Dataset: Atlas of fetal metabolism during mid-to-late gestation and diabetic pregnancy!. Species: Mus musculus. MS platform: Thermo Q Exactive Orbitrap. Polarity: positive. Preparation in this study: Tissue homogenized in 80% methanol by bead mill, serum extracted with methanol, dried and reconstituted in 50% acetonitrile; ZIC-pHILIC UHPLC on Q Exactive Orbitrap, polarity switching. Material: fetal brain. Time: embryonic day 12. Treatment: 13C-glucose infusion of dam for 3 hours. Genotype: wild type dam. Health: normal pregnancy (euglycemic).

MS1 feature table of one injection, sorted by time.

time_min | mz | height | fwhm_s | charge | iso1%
0.19 | 212.0606 | 5.6e4 | 24 | - | -
0.24 | 229.1254 | 4.3e3 | 17 | - | -
0.36 | 193.1424 | 4.9e3 | 27 | - | -
0.41 | 210.1960 | 6.6e3 | 41 | - | -
0.47 | 212.1289 | 5.7e4 | 24 | - | -
0.47 | 278.2098 | 4.7e3 | 58 | - | -
0.47 | 152.0698 | 4.6e3 | 58 | - | -
0.52 | 91.0543 | 6.0e3 | 38 | - | -
0.52 | 170.0803 | 4.2e3 | 17 | - | -
0.58 | 212.1777 | 3.3e4 | 21 | - | -
0.58 | 205.1173 | 5.0e3 | 55 | - | -
0.58 | 214.9825 | 4.5e3 | 51 | - | -
0.58 | 155.0807 | 4.4e3 | 38 | - | -
0.64 | 212.1265 | 6.0e4 | 24 | - | -
0.64 | 154.9894 | 2.3e4 | 61 | - | -
0.64 | 234.1150 | 5.2e3 | 55 | - | -
0.64 | 231.1327 | 4.2e3 | 38 | - | -
0.70 | 171.1716 | 8.3e3 | 41 | - | -
0.70 | 146.1168 | 4.7e3 | 41 | - | -
0.70 | 157.0601 | 4.6e3 | 34 | - | -
0.70 | 240.1217 | 4.2e3 | 38 | - | -
0.75 | 382.0382 | 4.9e3 | 58 | - | -
0.75 | 242.1374 | 4.3e3 | 45 | - | -
0.75 | 380.3346 | 4.2e3 | 20 | - | -
0.81 | 212.0095 | 3.2e4 | 38 | - | -
0.81 | 238.1537 | 5.7e3 | 38 | - | -
0.81 | 179.1057 | 5.1e3 | 21 | - | -
0.81 | 161.1164 | 4.0e3 | 27 | - | -
0.87 | 212.1199 | 9.7e3 | 27 | - | -
0.87 | 241.1433 | 5.3e3 | 41 | - | -
0.87 | 173.1277 | 5.1e3 | 48 | - | -
0.87 | 247.2254 | 4.7e3 | 51 | - | -
0.87 | 199.0956 | 4.4e3 | 34 | - | -
0.87 | 223.1679 | 4.1e3 | 34 | - | -
0.87 | 110.0599 | 3.7e3 | 31 | - | -
0.93 | 212.0590 | 6.2e4 | 41 | - | -
0.93 | 424.3603 | 5.5e3 | 45 | - | -
0.93 | 204.0856 | 4.5e3 | 31 | - | -
0.93 | 231.1579 | 4.0e3 | 24 | - | -
0.98 | 212.1154 | 1.8e4 | 48 | - | -
0.98 | 391.9582 | 4.9e3 | 31 | - | -
0.98 | 115.0751 | 4.7e3 | 27 | - | -
0.98 | 433.0395 | 4.7e3 | 20 | - | -
0.98 | 104.0742 | 4.6e3 | 41 | - | -
0.98 | 627.1119 | 4.5e3 | 62 | - | -
0.98 | 241.2150 | 4.1e3 | 17 | - | -
1.04 | 212.1754 | 5.1e4 | 48 | - | -
1.04 | 196.0158 | 1.1e4 | 58 | - | -
1.04 | 104.0988 | 7.0e3 | 48 | - | -
1.10 | 104.0820 | 7.1e3 | 58 | - | -
1.10 | 645.1226 | 4.6e3 | 34 | - | -
1.10 | 251.1263 | 3.8e3 | 17 | - | -
1.15 | 262.1227 | 5.8e3 | 58 | - | -
1.15 | 299.1585 | 4.8e3 | 20 | - | -
1.15 | 171.0756 | 4.2e3 | 31 | - | -
1.15 | 232.1530 | 4.0e3 | 41 | - | -
1.21 | 243.1365 | 1.1e4 | 62 | - | -
1.27 | 342.2002 | 2.3e4 | 61 | - | -
1.32 | 212.0619 | 7.9e4 | 13 | - | -
1.47 | 71.0844 | 2.1e5 | 37 | - | -
1.51 | 81.6177 | 2.0e5 | 17 | - | -
1.56 | 78.2792 | 1.9e5 | 14 | - | -
1.61 | 350.3245 | 2.4e5 | 20 | - | -
1.75 | 296.2934 | 2.4e5 | 20 | - | -
1.75 | 95.0848 | 2.3e5 | 17 | - | -
1.75 | 304.2828 | 2.2e5 | 23 | - | -
1.80 | 468.3061 | 2.3e5 | 17 | - | -
1.80 | 217.1536 | 2.2e5 | 32 | - | -
1.80 | 281.2159 | 1.8e5 | 23 | - | -
1.85 | 224.1634 | 2.3e5 | 17 | - | -
1.89 | 188.1638 | 2.3e5 | 11 | - | -
1.89 | 172.1577 | 1.4e5 | 17 | - | -
1.94 | 716.5170 | 1.2e5 | 26 | - | -
1.99 | 176.1273 | 2.3e5 | 14 | - | -
1.99 | 185.1276 | 2.0e5 | 11 | - | -
1.99 | 186.1116 | 1.9e5 | 23 | - | -
1.99 | 230.1387 | 1.5e5 | 216 | - | -
2.08 | 260.1846 | 2.1e5 | 21 | - | -
2.08 | 137.0802 | 2.1e5 | 39 | - | -
2.08 | 172.1153 | 1.7e5 | 255 | - | -
2.08 | 401.3357 | 1.5e5 | 23 | - | -
2.08 | 201.1882 | 1.2e5 | 18 | - | -
2.13 | 146.1168 | 1.9e5 | 27 | - | -
2.13 | 144.1013 | 1.2e5 | 39 | - | -
2.13 | 311.3040 | 1.0e5 | 40 | - | -
2.13 | 747.6042 | 8.6e4 | 21 | - | -
2.13 | 452.4204 | 8.1e4 | 18 | - | -
2.13 | 156.1093 | 6.7e4 | 25 | - | -
2.18 | 168.1222 | 2.3e5 | 31 | - | -
2.18 | 376.3402 | 1.7e5 | 76 | - | -
2.18 | 469.3977 | 1.5e5 | 40 | - | -
2.18 | 283.3114 | 1.1e5 | 25 | - | -
2.18 | 304.2100 | 1.0e5 | 52 | - | -
2.23 | 162.1117 | 1.6e5 | 37 | - | -
2.23 | 125.0705 | 9.0e4 | 18 | - | -
2.23 | 172.0959 | 8.0e4 | 56 | - | -
2.23 | 314.3228 | 8.0e4 | 40 | - | -
2.28 | 173.1277 | 2.0e5 | 34 | - | -
2.28 | 199.1795 | 9.5e4 | 135 | - | -
2.28 | 383.2153 | 6.5e4 | 143 | - | -
